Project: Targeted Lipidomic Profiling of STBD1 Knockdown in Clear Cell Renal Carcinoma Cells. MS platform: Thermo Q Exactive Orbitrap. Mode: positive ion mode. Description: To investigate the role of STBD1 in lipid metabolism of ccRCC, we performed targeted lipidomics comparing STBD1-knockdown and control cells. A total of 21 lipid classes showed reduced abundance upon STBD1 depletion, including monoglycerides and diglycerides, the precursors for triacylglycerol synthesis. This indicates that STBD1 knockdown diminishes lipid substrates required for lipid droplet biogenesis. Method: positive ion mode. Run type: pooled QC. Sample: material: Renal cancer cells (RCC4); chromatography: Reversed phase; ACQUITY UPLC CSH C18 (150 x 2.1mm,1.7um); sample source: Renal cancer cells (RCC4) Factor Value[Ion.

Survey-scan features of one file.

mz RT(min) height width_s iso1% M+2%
720.5904 10.16 2.0e7 12 46 11
742.5725 10.16 4.1e6 12 42 -
594.5824 10.21 2.1e6 8 41 9
768.5878 10.26 8.4e6 14 47 -
746.6060 10.28 4.0e7 17 47 12
770.5691 10.31 2.0e6 9 53 12
794.6034 10.31 1.9e6 22 50 -
796.6211 10.34 3.9e6 14 54 -
702.5431 10.36 1.8e7 8 44 -
772.6213 10.36 1.0e7 19 47 10
822.6369 10.36 2.2e6 12 55 13
732.5540 10.36 2.1e6 9 47 -
724.5250 10.36 2.1e6 9 44 -
752.5587 10.39 1.3e7 8 46 13
562.4549 10.39 3.6e6 8 72 -
774.5417 10.39 1.8e6 9 48 -
1123.9023 10.39 1.3e6 8 68 28
758.5699 10.39 9.1e5 11 48 -
778.5745 10.41 5.7e6 8 49 19
550.6287 10.41 1.6e6 6 39 -
684.2033 10.44 2.0e8 6 66 52
728.5587 10.44 3.9e6 9 46 -
800.5578 10.44 8.9e5 12 50 -
717.7344 10.49 6.8e6 9 50 12
864.6478 10.49 1.8e6 12 61 17
784.5831 10.54 5.2e6 8 47 -
704.5588 10.54 2.9e6 11 46 10
762.6007 10.57 2.1e7 11 48 12
754.5746 10.60 3.2e6 9 43 12
780.5901 10.62 1.4e6 9 55 -
788.6167 10.65 1.3e8 11 49 14
1576.2267 10.65 1.6e6 6 103 55
811.6642 10.65 1.5e6 11 53 15
814.6320 10.67 2.5e7 12 49 14
810.5984 10.67 1.6e7 16 48 14
1598.2087 10.67 1.1e6 9 103 57
770.5695 10.67 1.0e6 8 48 -
522.5975 10.70 1.4e8 6 41 8
836.6143 10.70 3.2e6 19 52 -
878.5862 10.70 1.8e6 14 55 14
1310.2078 10.70 1.2e6 6 95 52
826.5721 10.70 9.8e5 17 59 24
548.5404 10.75 2.2e6 8 39 -
588.5329 10.77 2.9e6 6 38 7
566.5510 10.77 1.4e6 8 41 -
720.5540 10.83 9.9e5 10 41 9
804.6324 10.86 1.1e6 6 51 12
778.6171 10.88 2.6e6 6 52 14
754.5747 10.88 1.7e6 10 50 -
798.6369 10.88 1.4e6 16 48 11
1490.9086 10.88 1.3e6 6 90 40
1468.9263 10.88 1.3e6 6 87 41
746.5702 10.91 3.5e7 8 47 12
768.5519 10.91 3.9e6 10 47 13
605.5500 10.91 2.1e6 8 51 12
760.6217 10.91 1.7e6 13 46 -
840.6485 10.91 1.5e6 11 54 14
1492.1324 10.91 1.1e6 8 94 50
1514.1148 10.91 9.6e5 8 87 48
772.5853 10.93 2.7e6 10 50 -
830.6484 10.99 2.6e6 6 50 14
640.6243 10.99 1.1e6 8 42 11
1265.8475 10.99 1.0e6 8 65 29
610.5406 11.09 6.8e6 6 40 8
590.5491 11.18 1.2e6 7 41 8
568.5672 11.18 9.2e5 7 37 7
1156.7709 11.20 2.2e6 6 69 24
1134.7891 11.20 1.7e6 6 65 25
772.6216 11.23 1.8e6 15 45 -
802.6328 11.23 9.4e5 15 50 -
607.6507 11.26 1.7e7 8 46 10
780.6327 11.29 1.2e6 6 52 12
651.6768 11.29 1.1e6 6 45 9
806.6071 11.31 1.3e6 8 53 -
596.5982 11.40 9.2e6 6 43 9
748.6220 11.40 5.2e6 22 45 12
818.6483 11.40 1.2e6 8 53 -
770.6036 11.40 1.2e6 19 45 -
593.6346 11.45 1.0e7 8 41 10
651.5536 11.45 2.0e6 6 44 -
758.2222 11.47 1.8e8 6 74 60
774.6370 11.47 7.3e6 19 46 13
785.2325 11.47 4.1e6 6 57 51
796.6192 11.47 2.1e6 14 57 -
759.1506 11.47 8.9e5 6 - -
994.7166 11.50 5.4e6 6 68 20
972.7348 11.50 3.1e6 6 58 19
730.5747 11.52 7.1e6 9 48 -
752.5571 11.52 1.3e6 13 45 -
621.6659 11.55 4.7e6 8 45 11
968.7013 11.55 1.4e6 6 57 21
946.7196 11.55 1.2e6 6 60 19
591.4963 11.58 1.3e7 8 40 8
622.6138 11.58 2.2e6 6 42 9
1160.0036 11.58 1.2e6 8 82 33
665.6922 11.60 9.7e5 8 53 -
813.6849 11.63 7.6e6 11 52 14
835.6668 11.66 2.4e6 11 47 13
617.5119 11.68 8.1e6 10 42 9
732.5899 11.68 2.2e6 11 47 11
667.5276 11.68 1.7e6 8 44 10
359.3708 11.71 2.5e6 9 49 -
787.6691 11.71 2.0e6 9 49 13
790.6321 11.71 1.3e6 13 50 13
717.7349 11.73 2.4e7 9 52 13
643.5276 11.76 3.4e6 8 40 9
816.6483 11.76 2.5e6 19 51 15
842.6641 11.79 1.4e6 21 55 16
642.5801 11.89 8.9e5 6 46 -
832.6642 11.92 2.3e7 8 52 15
810.6824 11.92 9.3e6 8 53 15
792.6714 11.92 4.5e6 8 52 14
635.6817 11.92 1.4e6 6 43 13
1642.3396 11.92 1.3e6 5 101 60
630.6187 11.92 1.1e6 8 47 12
616.5645 11.92 1.1e6 8 41 9
848.6377 11.92 1.0e6 8 49 19
806.6486 12.00 1.2e7 7 51 15
784.6667 12.00 4.2e6 8 48 15
463.4485 12.00 3.7e6 7 29 5
766.6559 12.00 2.1e6 8 50 16
774.6014 12.00 9.6e5 13 57 -
668.5958 12.03 2.9e6 8 47 12
646.6140 12.03 1.2e6 7 49 -
628.6033 12.03 1.2e6 7 46 -
815.7009 12.05 1.8e6 11 50 15
642.5806 12.08 9.1e5 7 44 11
660.6779 12.19 2.9e6 7 49 11
834.6799 12.30 7.9e6 8 53 16
812.6982 12.30 2.8e6 8 52 15
650.6451 12.30 8.9e5 8 47 -
1136.8044 12.33 1.6e6 8 69 28
1158.7864 12.33 1.5e6 7 68 24
808.6637 12.36 4.6e6 8 51 14
786.6817 12.36 1.8e6 8 50 15
832.2408 12.41 1.5e8 6 79 70
859.2511 12.41 7.6e6 6 78 65
873.2675 12.41 1.1e6 8 65 71
656.5953 12.43 1.1e6 6 41 -
820.6646 12.54 1.9e6 8 52 -
996.7333 12.60 4.7e6 7 60 21
974.7516 12.60 3.6e6 8 62 21
619.5277 12.70 2.6e7 8 41 9
624.6290 12.70 3.1e6 6 46 10
1216.0669 12.70 2.6e6 8 81 37
579.5352 12.70 2.6e6 6 40 7
687.5148 12.70 9.8e5 8 42 12
635.5014 12.70 9.6e5 8 39 11
647.4591 12.73 3.9e6 7 47 10
645.5436 12.79 4.3e6 8 42 10
815.7012 12.81 2.8e6 13 53 15
670.6110 12.95 1.6e7 8 46 11
630.6187 12.95 9.6e6 8 47 -
648.6292 12.95 9.3e6 8 48 -
1318.2346 12.95 2.0e6 6 92 46
860.6955 12.95 1.4e6 8 56 16
794.6868 13.03 7.8e6 8 54 16
644.5953 13.03 4.2e6 8 42 9
604.6030 13.03 4.2e6 6 41 10
622.6135 13.03 3.7e6 6 50 9
632.6322 13.03 2.1e6 9 44 12
834.6795 13.05 2.6e7 8 54 16
812.6976 13.05 1.7e7 8 54 15
1646.3706 13.05 2.2e6 6 116 67
789.8039 13.05 1.3e6 113 53 14
650.6407 13.05 1.3e6 11 40 -
802.6325 13.05 1.0e6 10 56 13
850.6550 13.05 9.4e5 8 53 28
670.6110 13.16 4.1e6 6 49 13
630.6186 13.16 1.7e6 6 47 -
648.6291 13.16 1.6e6 6 50 -
906.2599 13.21 1.2e8 6 88 80
933.2701 13.21 6.8e6 8 87 89
947.2861 13.21 1.6e6 9 79 75
565.6398 13.29 1.1e7 10 43 9
672.6268 13.32 2.9e6 8 47 11
650.6450 13.34 2.9e6 8 49 -
836.6957 13.40 6.6e6 7 54 15
814.7140 13.40 3.4e6 7 52 16
624.6295 13.40 1.4e6 8 43 11
646.6115 13.40 1.2e6 7 43 10
652.6590 13.40 8.9e5 8 42 11
658.6121 13.54 1.5e6 7 44 11
663.5326 13.71 9.2e5 8 41 13
647.5589 13.73 2.1e7 7 43 9
1272.1297 13.73 2.1e6 7 90 39
607.5665 13.73 2.0e6 7 42 -
715.5462 13.73 9.0e5 8 41 12
482.9543 13.82 2.2e6 8 64 -
980.2788 13.95 1.0e8 8 97 92
1007.2886 13.95 5.0e6 8 98 97
1021.3046 13.95 1.4e6 8 79 78
698.6421 13.95 1.3e6 8 47 -
862.7109 14.03 8.9e5 8 58 19
672.6266 14.06 1.5e7 8 49 11
632.6343 14.06 1.1e7 8 45 11
650.6448 14.06 1.1e7 8 47 11
1322.2656 14.06 2.2e6 6 92 45
830.6638 14.06 1.8e6 10 52 15
751.7652 14.06 9.0e5 6 55 14
652.6609 14.39 3.2e6 7 48 11
674.6427 14.39 3.0e6 7 46 11
1095.3233 14.58 9.8e5 8 107 108
1054.2978 14.61 9.9e7 6 104 101
1081.3074 14.61 4.3e6 8 106 102
700.6586 14.91 9.3e5 8 51 12
533.5274 14.96 1.2e6 7 33 7
1128.3168 15.07 9.2e7 7 109 -
1155.3258 15.07 3.8e6 8 109 101
747.8061 15.10 2.3e6 6 52 13
550.5923 15.40 2.4e6 7 40 -
880.7176 15.43 5.3e6 6 66 22
885.6729 15.43 4.7e6 6 59 22
863.6910 15.43 3.6e6 6 69 24
1202.3360 15.46 7.0e7 6 117 -
1229.3458 15.46 2.5e6 6 117 -
775.8375 15.70 2.1e6 6 56 -
1276.3556 15.72 6.3e7 6 124 -
1304.3663 15.72 2.6e6 5 106 86
1303.3655 15.72 1.8e6 5 - -
575.5036 15.80 8.8e5 11 39 -
603.5351 15.83 1.9e6 10 39 9
601.5193 15.83 1.6e6 10 43 -
794.7232 15.91 4.5e6 8 56 20
768.7076 15.91 2.9e6 6 57 16
799.6785 15.91 2.4e6 8 54 14
773.6631 15.91 1.6e6 6 52 16
820.7388 15.94 2.8e6 10 57 23
1350.3749 15.97 4.1e7 6 133 -
1378.3863 15.97 1.8e6 6 115 95
825.6940 15.97 1.5e6 10 51 17
1377.3847 15.97 1.2e6 6 - -
846.7547 15.99 1.9e6 11 61 24
851.7101 15.99 1.1e6 10 55 16
872.7706 16.05 2.5e6 8 60 23
369.3516 16.05 1.3e6 6 23 -
877.7257 16.05 1.1e6 8 54 -
922.7862 16.07 2.8e6 7 61 -
603.5350 16.07 2.1e6 8 38 -
577.5194 16.07 1.8e6 8 43 8
896.7707 16.07 1.1e6 7 63 -
948.8019 16.10 1.4e6 6 79 -
927.7417 16.10 9.8e5 8 64 -
782.7235 16.10 9.1e5 10 57 15
808.7390 16.13 1.6e6 8 53 19
1426.3923 16.15 4.9e7 7 83 -
1424.3925 16.15 3.0e7 5 - -
1429.3894 16.15 1.6e7 5 55 26
803.8689 16.15 1.4e7 7 58 16
1452.4048 16.15 1.5e6 5 102 90
829.8829 16.18 2.9e6 11 66 21
924.8018 16.21 4.1e6 8 68 -
929.7572 16.21 2.0e6 6 63 31
898.7860 16.23 2.8e6 8 71 -
950.8170 16.23 1.9e6 11 72 38
903.7415 16.23 1.3e6 11 61 -
834.7535 16.26 2.2e7 7 60 14
1646.5195 16.26 3.4e6 4 112 -
856.8105 16.26 2.0e6 6 - -
850.7285 16.26 1.6e6 6 68 35
829.7986 16.28 2.5e8 6 56 16
822.7547 16.28 2.5e7 6 57 17
828.7929 16.28 1.8e7 6 - -
570.5473 16.28 1.6e7 6 39 8
796.7390 16.28 1.3e7 6 51 15
523.4722 16.28 7.0e6 6 35 7
913.8922 16.28 4.3e6 6 52 18
857.8308 16.28 3.9e6 6 59 18
899.8766 16.28 3.5e6 6 62 -
871.8457 16.28 3.5e6 6 71 17
549.4876 16.28 1.8e6 6 29 -
843.8140 16.28 1.7e6 6 45 -
885.8607 16.28 1.6e6 6 78 13
833.7476 16.28 1.4e6 6 - -
569.5412 16.28 1.4e6 6 - -
855.8133 16.28 1.0e6 4 - -
551.5036 16.28 9.2e5 7 28 -
848.7701 16.31 2.5e7 7 62 19
827.7102 16.31 3.4e6 6 47 51
801.6944 16.31 1.4e6 6 41 -
1499.4117 16.33 3.1e7 4 118 101
1498.4112 16.33 2.0e7 4 - -
874.7858 16.33 1.4e7 8 57 22
853.7255 16.33 3.8e6 8 63 20
879.7410 16.33 3.6e6 8 62 20
699.6647 16.33 1.7e6 6 65 -
1527.4225 16.33 1.4e6 6 - -
900.8015 16.36 5.5e6 9 64 27
905.7569 16.36 1.9e6 8 56 18
862.7860 16.44 7.8e6 8 56 20
836.7702 16.44 6.9e6 6 58 18
810.7546 16.44 2.8e6 6 53 17
867.7412 16.44 2.4e6 8 63 21
841.7254 16.44 2.2e6 6 57 18
1573.4312 16.47 2.3e7 5 122 107
1572.4302 16.47 1.4e7 5 - -
888.8014 16.47 3.0e6 6 64 -
893.7569 16.47 8.9e5 8 62 21
952.8327 16.49 5.8e6 8 71 28
978.8483 16.49 2.6e6 8 69 30
957.7880 16.49 1.7e6 8 68 25
931.7724 16.49 1.2e6 13 69 -
926.8170 16.52 4.1e6 13 61 -
831.9005 16.55 6.5e6 6 64 -
850.7859 16.60 9.5e7 6 60 18
876.8015 16.60 9.3e7 6 64 21
824.7701 16.60 4.5e7 6 54 18
902.8170 16.60 3.3e7 6 69 21
1649.4479 16.60 1.8e7 6 - -
1647.4489 16.60 1.6e7 6 - -
881.7567 16.60 1.0e7 8 65 20
577.5191 16.60 8.4e6 6 38 -
855.7410 16.60 7.8e6 6 56 20
551.5035 16.60 7.7e6 6 30 7
829.7254 16.60 3.7e6 6 51 13
907.7723 16.60 3.6e6 9 59 22
603.5347 16.60 3.3e6 6 45 -
920.8628 16.60 1.8e6 6 36 -
934.8789 16.60 1.8e6 6 69 28
960.8951 16.60 1.8e6 6 59 22
918.8482 16.60 1.3e6 8 67 -
946.8788 16.60 1.1e6 8 54 -
1714.5118 16.60 1.0e6 6 119 66
1690.4919 16.60 9.5e5 5 - -
523.4722 16.60 9.5e5 6 39 -
605.5506 16.60 8.9e5 9 38 -
369.3514 16.63 2.7e6 6 24 -
744.6651 16.63 1.8e6 5 49 -
928.8325 16.65 3.9e6 10 61 31
910.8224 16.65 1.1e6 6 69 -
884.8067 16.65 9.1e5 6 65 -
933.7887 16.68 9.6e5 8 63 -
1721.4688 16.71 1.2e7 5 132 -
1720.4679 16.71 6.8e6 5 - -
864.8017 16.73 1.0e7 6 62 22
890.8172 16.73 9.3e6 6 61 23
838.7859 16.73 4.2e6 6 58 18
980.8641 16.73 3.4e6 6 69 30
869.7570 16.73 2.7e6 6 63 16
916.8328 16.73 2.4e6 6 66 -
895.7724 16.73 2.3e6 6 63 24
808.7755 16.73 1.6e6 6 55 19
509.4931 16.73 1.2e6 6 - -
813.7306 16.73 1.0e6 6 54 -
843.7415 16.73 1.0e6 8 56 -
563.5401 16.73 9.7e5 8 42 -
959.8041 16.73 9.1e5 8 61 -
535.5085 16.73 8.9e5 8 37 -
954.8485 16.76 4.0e6 10 67 -
834.7911 16.76 1.7e6 8 55 18
537.5245 16.76 1.3e6 6 38 -
860.8066 16.76 9.1e5 8 63 16
369.3515 16.81 8.8e7 5 30 4
1798.4844 16.81 1.2e7 5 - -
935.8039 16.84 1.6e6 8 52 16
878.8174 16.86 1.1e8 6 61 20
904.8328 16.86 6.3e7 6 63 21
852.8017 16.86 6.3e7 5 57 18
930.8484 16.86 1.0e7 6 69 27
883.7723 16.86 9.7e6 6 67 24
579.5349 16.86 7.4e6 6 40 7
909.7880 16.86 5.9e6 6 66 18
605.5505 16.86 5.0e6 6 46 7
577.5193 16.86 3.9e6 6 43 -
551.5036 16.86 3.7e6 6 35 7
817.9210 16.86 3.0e6 6 49 17
962.9106 16.86 2.1e6 6 52 21
948.8945 16.86 1.6e6 6 66 -
603.5348 16.86 1.3e6 6 46 -
922.8778 16.86 1.3e6 5 64 -
920.8602 16.86 1.2e6 13 - -
936.8940 16.86 1.2e6 9 71 -
921.8677 16.86 1.2e6 9 - -
938.8533 16.86 8.9e5 9 - -
857.7569 16.89 5.7e6 6 58 19
956.8639 16.89 1.8e6 10 75 39
912.8375 16.89 1.2e6 9 61 -
982.8797 16.94 1.4e6 9 74 -
772.6969 16.94 1.2e6 5 - -
892.8328 16.97 7.0e6 6 63 22
862.8224 16.97 6.2e6 8 62 22
918.8483 16.97 4.8e6 6 64 -
867.7775 16.97 2.3e6 8 56 19
589.5555 16.97 2.3e6 6 42 -
944.8639 16.97 1.3e6 6 63 -
897.7880 16.97 1.1e6 8 70 22
1008.8952 16.97 9.6e5 8 77 -
836.8069 17.00 1.3e7 7 58 19
537.5243 17.00 1.2e7 7 40 8
563.5399 17.00 1.1e7 7 40 -
810.7913 17.00 5.9e6 7 59 -
841.7620 17.00 5.3e6 7 58 18
866.8169 17.00 4.1e6 8 60 20
815.7464 17.00 3.4e6 5 - -
819.7803 17.00 1.9e6 7 56 -
565.5550 17.00 1.4e6 8 39 9
793.7647 17.00 1.3e6 5 - -
932.8643 17.08 1.6e7 8 65 25
958.8799 17.08 5.2e6 8 70 29
937.8195 17.08 2.4e6 7 64 23
